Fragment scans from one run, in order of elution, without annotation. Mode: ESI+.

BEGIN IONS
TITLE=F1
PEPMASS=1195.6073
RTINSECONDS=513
619.290 11
618.289 31
617.295 100
602.324 5
601.310 27
579.327 6
END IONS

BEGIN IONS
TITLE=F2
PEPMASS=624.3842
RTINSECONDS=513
622.411 10
622.325 10
524.271 9
449.372 7
449.186 13
439.356 7
413.300 9
348.121 6
325.194 16
321.060 8
319.052 27
311.291 25
294.121 8
293.214 13
293.117 16
281.232 6
279.229 6
277.231 7
263.998 12
262.991 100
244.983 6
235.000 13
228.138 8
219.014 6
216.158 6
215.136 7
207.000 6
198.996 21
195.129 7
191.014 6
180.984 15
175.109 6
162.094 6
149.096 6
149.057 8
109.096 6
END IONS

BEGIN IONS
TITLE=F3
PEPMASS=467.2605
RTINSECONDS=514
467.260 100
465.302 8
464.319 15
453.327 10
450.353 8
429.300 10
428.453 8
412.205 7
411.306 7
411.206 13
409.129 7
369.286 7
368.297 12
367.197 12
365.190 24
309.123 12
301.284 8
283.233 7
263.238 10
251.120 7
247.165 7
241.150 9
233.123 9
225.165 7
223.040 7
191.146 7
191.106 7
188.151 8
187.146 7
186.126 7
164.924 7
161.136 7
146.094 7
129.127 9
125.092 8
79.048 8
END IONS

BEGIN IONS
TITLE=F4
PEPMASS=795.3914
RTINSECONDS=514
482.280 22
481.276 100
337.104 29
END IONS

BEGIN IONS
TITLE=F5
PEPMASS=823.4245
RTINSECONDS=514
483.284 8
482.277 23
481.273 100
480.261 4
479.257 15
366.138 16
365.134 71
184.069 7
END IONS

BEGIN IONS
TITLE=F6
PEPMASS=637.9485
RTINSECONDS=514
635.450 10
635.406 9
635.354 10
619.405 7
601.408 7
501.299 7
498.369 6
453.339 8
445.278 12
388.241 7
387.227 7
385.345 9
365.128 9
338.107 13
337.103 100
331.208 8
326.202 20
325.265 10
325.195 84
319.147 7
310.234 10
307.187 8
291.213 8
289.190 8
249.170 7
233.172 10
231.156 17
186.120 7
175.127 9
173.114 13
153.089 6
137.103 6
117.085 16
116.073 13
115.071 44
113.055 9
END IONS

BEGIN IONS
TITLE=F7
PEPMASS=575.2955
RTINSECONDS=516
575.299 14
573.432 7
573.370 9
555.401 4
519.239 5
449.188 7
383.203 18
375.111 5
366.191 7
365.241 5
365.190 10
365.131 22
338.106 6
337.103 49
319.063 12
315.031 6
309.129 7
297.023 6
293.116 8
281.006 6
262.993 100
261.109 18
244.983 24
237.050 16
234.998 62
227.127 5
219.000 16
216.988 15
198.999 6
191.004 5
180.985 49
175.112 5
162.975 12
152.988 4
145.002 7
134.979 8
END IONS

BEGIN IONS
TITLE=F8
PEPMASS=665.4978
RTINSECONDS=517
663.448 45
621.413 23
601.305 14
563.377 13
541.391 15
502.442 46
484.430 36
465.342 13
447.292 22
407.298 16
389.246 16
367.265 14
366.138 24
365.132 44
349.258 13
338.106 11
337.104 40
325.197 28
313.188 19
299.730 11
292.220 15
291.213 58
283.264 24
251.180 15
242.190 16
233.171 100
186.119 13
176.132 16
175.132 74
173.112 12
157.121 20
157.098 28
137.103 11
117.087 76
115.068 12
108.079 16
END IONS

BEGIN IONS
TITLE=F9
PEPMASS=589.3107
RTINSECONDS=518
589.310 100
587.382 15
586.446 13
533.247 37
477.185 14
411.351 15
398.222 17
397.216 83
379.258 7
379.202 59
323.143 20
309.055 9
295.151 22
277.206 13
266.079 9
265.143 8
265.117 9
245.098 10
233.091 23
227.127 9
227.087 12
221.060 8
219.064 9
217.044 9
209.057 16
199.089 8
190.038 9
189.036 26
171.024 35
163.051 8
143.029 30
135.122 8
133.106 7
125.022 7
115.031 11
93.066 7
END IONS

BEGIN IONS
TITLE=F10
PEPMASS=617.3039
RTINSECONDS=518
617.305 100
614.421 4
562.244 6
561.244 22
544.230 3
543.239 10
517.243 4
515.238 10
487.167 12
427.361 4
390.170 3
389.168 26
351.143 6
333.108 8
331.091 11
316.097 9
315.094 65
287.098 3
277.037 3
276.029 4
275.025 8
270.143 6
269.132 52
260.037 5
259.030 34
197.077 5
195.060 5
180.065 4
179.065 28
177.025 9
167.064 11
159.016 3
END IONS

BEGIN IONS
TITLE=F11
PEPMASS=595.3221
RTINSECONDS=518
593.334 4
449.186 8
409.113 6
393.130 8
375.112 8
347.126 7
337.059 7
319.055 8
293.109 5
278.982 6
263.998 12
262.992 62
253.045 5
244.980 15
237.048 5
234.997 14
218.999 8
207.007 5
198.997 34
182.988 4
180.986 100
162.975 11
155.066 4
152.991 6
149.133 4
145.082 10
99.003 12
89.019 5
END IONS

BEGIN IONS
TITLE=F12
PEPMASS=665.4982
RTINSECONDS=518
665.500 10
663.427 20
621.419 13
616.455 15
563.378 11
503.446 11
502.444 19
500.378 10
485.441 17
483.351 9
465.336 12
447.293 23
426.312 9
425.313 12
407.295 29
389.248 30
366.140 20
365.134 62
349.259 19
337.099 15
325.199 27
309.227 12
292.219 12
291.214 65
273.188 10
251.182 11
234.178 10
233.171 100
231.157 9
215.156 13
197.106 9
186.124 9
175.130 92
166.120 11
157.119 13
117.086 89
END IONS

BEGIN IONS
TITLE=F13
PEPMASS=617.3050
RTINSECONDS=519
617.304 100
615.420 6
614.421 3
562.242 6
561.244 17
543.230 13
517.244 5
516.243 3
515.229 10
488.172 3
487.169 7
459.172 4
443.186 4
431.110 3
390.173 3
389.168 28
351.142 7
349.124 3
349.097 3
333.103 14
331.087 10
316.097 9
315.094 66
287.099 4
275.025 12
271.138 3
270.136 7
269.133 53
260.033 5
259.033 25
197.076 8
195.056 7
179.064 24
177.020 3
167.063 12
END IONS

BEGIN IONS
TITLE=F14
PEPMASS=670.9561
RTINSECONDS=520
670.957 100
669.393 14
668.989 8
668.315 7
621.415 11
564.381 10
563.377 26
506.337 10
505.328 11
487.318 7
447.289 38
429.278 9
390.247 7
389.249 30
371.240 10
366.140 12
365.129 15
331.207 14
329.189 8
326.198 12
325.195 12
313.198 18
302.201 7
291.211 26
283.261 22
273.189 8
244.164 10
233.172 28
215.139 18
186.120 42
175.131 31
163.069 15
149.062 7
133.082 10
117.086 29
99.077 9
END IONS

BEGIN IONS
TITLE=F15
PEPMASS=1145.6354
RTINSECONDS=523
1143.560 4
782.567 5
677.359 4
619.305 6
618.303 31
617.303 100
615.321 9
570.676 5
552.325 6
551.315 28
END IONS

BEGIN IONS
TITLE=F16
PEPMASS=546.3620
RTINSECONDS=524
543.383 4
325.127 9
307.115 7
297.130 6
279.119 13
270.067 4
269.063 25
252.056 14
251.052 100
241.067 13
233.040 6
224.061 9
223.057 68
208.065 4
207.062 18
205.046 13
195.062 9
179.067 26
177.051 29
169.046 9
151.071 6
END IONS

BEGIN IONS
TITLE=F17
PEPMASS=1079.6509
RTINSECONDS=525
1077.762 5
1075.705 4
567.392 4
553.317 6
552.322 28
551.315 100
311.293 6
END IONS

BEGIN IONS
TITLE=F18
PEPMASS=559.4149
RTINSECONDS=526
559.414 100
527.394 6
524.372 6
363.274 6
349.273 6
346.240 8
325.272 7
325.205 9
321.236 6
313.272 8
299.274 6
296.292 6
293.148 6
283.079 14
273.222 6
273.175 8
264.232 6
261.149 6
261.100 11
253.196 8
239.235 7
228.026 7
221.082 8
215.125 8
209.150 7
199.153 7
195.061 8
189.161 15
185.126 6
165.077 6
151.110 7
149.133 7
147.134 6
130.059 8
109.096 11
95.083 7
END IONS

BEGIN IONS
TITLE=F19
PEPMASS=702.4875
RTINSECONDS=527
702.487 100
700.553 13
700.477 16
699.983 30
699.482 18
699.412 11
505.322 12
503.211 13
493.316 9
490.355 9
445.323 8
424.135 8
400.258 10
391.208 11
389.249 10
367.072 28
365.134 24
350.059 11
349.271 9
349.051 32
312.287 9
310.267 9
293.217 10
277.153 11
257.244 9
219.168 8
199.099 10
189.112 8
184.070 87
163.096 13
163.071 31
157.116 18
145.082 9
133.081 29
131.057 8
115.072 10
END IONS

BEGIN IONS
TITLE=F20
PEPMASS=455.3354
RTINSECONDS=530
455.331 100
453.347 19
452.325 8
441.339 9
438.348 15
437.332 14
417.321 7
407.326 14
394.321 9
351.310 6
312.244 9
285.266 8
275.172 7
262.165 7
245.227 7
242.200 6
231.212 7
229.200 11
219.169 9
197.003 10
195.028 10
189.154 8
187.144 11
175.107 7
173.127 8
169.009 11
165.089 7
160.119 6
160.088 7
159.108 12
153.125 7
151.071 11
139.108 15
133.097 11
131.079 8
110.102 8
END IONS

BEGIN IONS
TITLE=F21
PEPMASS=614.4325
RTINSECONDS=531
614.431 100
612.451 2
611.410 3
611.376 3
555.350 2
467.352 2
463.379 3
427.359 3
396.369 2
338.114 3
337.097 3
331.168 4
323.147 4
318.172 3
317.163 5
313.284 2
311.287 3
309.268 2
301.065 2
283.074 2
279.232 3
263.177 2
261.102 3
255.119 6
234.078 2
216.146 2
203.178 2
203.012 2
189.109 3
163.108 2
143.104 2
137.122 2
123.079 2
123.039 2
111.102 2
95.078 2
END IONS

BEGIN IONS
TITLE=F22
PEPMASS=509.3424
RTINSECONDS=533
509.338 100
507.351 21
506.352 10
491.317 6
464.330 3
456.359 4
411.266 4
323.259 5
283.169 4
271.249 3
261.136 4
251.119 4
235.114 3
226.130 4
221.009 5
209.126 3
201.163 4
197.071 7
180.996 3
173.090 5
163.087 3
163.072 3
159.115 5
155.084 3
153.124 3
153.090 4
151.106 6
149.050 4
145.098 7
123.076 5
111.113 5
109.094 5
107.079 4
97.095 5
97.055 3
93.022 4
END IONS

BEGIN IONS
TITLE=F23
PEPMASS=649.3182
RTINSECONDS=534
649.319 94
647.419 7
595.266 5
594.262 5
593.260 10
575.236 6
447.195 10
369.072 7
338.103 16
337.101 100
331.030 11
314.018 5
313.015 19
310.281 8
309.275 33
295.007 8
285.019 13
267.010 6
239.017 8
221.004 5
149.055 5
END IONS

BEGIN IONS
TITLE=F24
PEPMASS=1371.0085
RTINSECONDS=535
1371.008 100
1367.649 7
1200.501 9
976.436 9
860.832 7
853.367 8
814.604 11
760.572 11
756.853 9
739.577 10
720.064 8
691.414 8
667.409 7
639.467 13
582.419 10
569.485 9
523.380 7
467.337 7
409.723 7
407.299 27
349.262 13
292.199 7
291.214 23
273.198 7
271.193 7
234.176 8
233.216 7
233.175 51
231.152 8
215.157 7
191.112 11
176.136 15
175.129 51
159.131 16
117.086 53
115.080 8
END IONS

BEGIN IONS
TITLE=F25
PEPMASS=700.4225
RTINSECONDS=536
697.465 7
679.466 6
621.423 8
505.337 11
480.188 6
479.186 14
448.293 7
447.288 15
433.184 8
429.281 6
425.132 6
424.124 8
423.128 34
389.249 17
368.065 12
367.064 69
351.070 23
350.056 19
349.052 100
331.206 6
331.042 14
321.059 45
309.279 6
306.277 6
293.064 8
277.065 6
275.052 17
249.073 7
233.173 6
231.058 7
206.139 6
184.072 8
175.132 10
117.089 7
115.072 5
99.076 8
END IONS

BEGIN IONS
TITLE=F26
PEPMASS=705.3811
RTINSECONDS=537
705.380 100
703.507 6
703.450 4
703.363 3
651.318 4
650.343 2
649.313 9
631.317 4
575.322 2
547.243 3
508.440 2
505.344 2
483.362 2
426.145 2
425.143 3
405.253 3
391.197 2
385.307 2
377.323 2
370.087 4
369.078 10
366.140 5
365.135 43
353.072 2
352.076 5
351.068 14
338.102 2
295.152 3
261.105 2
235.132 2
233.044 2
195.119 3
185.075 3
184.069 12
177.096 2
79.054 2
END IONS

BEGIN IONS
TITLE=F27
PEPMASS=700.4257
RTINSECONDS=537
698.475 7
697.479 12
697.419 7
680.589 7
679.581 8
679.459 11
622.422 7
621.415 17
563.387 8
505.335 14
479.188 22
448.298 11
447.288 21
425.145 13
424.126 11
423.127 28
421.283 8
390.256 9
389.251 18
369.080 18
368.061 14
367.062 60
351.069 40
350.056 15
349.053 100
337.101 8
331.207 8
331.044 7
321.059 31
305.056 10
303.048 18
293.060 11
277.069 9
255.154 7
233.172 14
184.070 25
END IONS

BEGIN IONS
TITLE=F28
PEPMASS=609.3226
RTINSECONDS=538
609.322 100
607.438 3
607.365 3
606.403 3
555.288 2
554.264 15
553.260 31
525.249 2
509.272 2
507.256 8
497.200 9
479.255 6
479.190 4
451.191 4
441.138 5
423.203 3
423.120 4
413.369 5
407.203 5
395.367 11
327.225 12
321.133 5
310.277 5
309.275 21
263.231 3
262.992 3
261.218 4
254.995 2
254.073 3
236.997 2
223.166 2
213.161 4
207.061 2
181.128 2
173.126 3
133.082 3
END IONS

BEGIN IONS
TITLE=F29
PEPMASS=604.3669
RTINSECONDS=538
602.425 14
601.428 22
411.202 44
365.132 41
356.142 20
355.137 69
337.124 12
327.139 19
309.275 23
309.130 39
307.025 12
289.088 14
283.149 24
281.057 16
278.281 24
271.083 34
271.005 26
253.067 64
252.990 28
243.012 16
234.988 22
227.087 23
225.072 22
224.996 40
215.019 13
209.078 38
206.988 44
197.004 100
193.009 11
181.010 25
178.997 40
173.082 18
171.027 15
169.010 19
153.016 62
125.020 14
END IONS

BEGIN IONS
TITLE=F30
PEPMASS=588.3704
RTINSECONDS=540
311.075 11
256.014 6
255.010 79
238.003 18
237.000 100
227.017 5
210.012 6
209.005 52
190.994 16
165.015 9
END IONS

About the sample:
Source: Homo sapiens
Instrument: maXis
Study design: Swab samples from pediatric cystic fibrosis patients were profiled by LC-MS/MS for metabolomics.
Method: maXis LC-MS/MS
Clinical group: pediatric cystic fibrosis
Dataset: Pediatric CF samples
Tags: Cystic fibrosis, pediatric
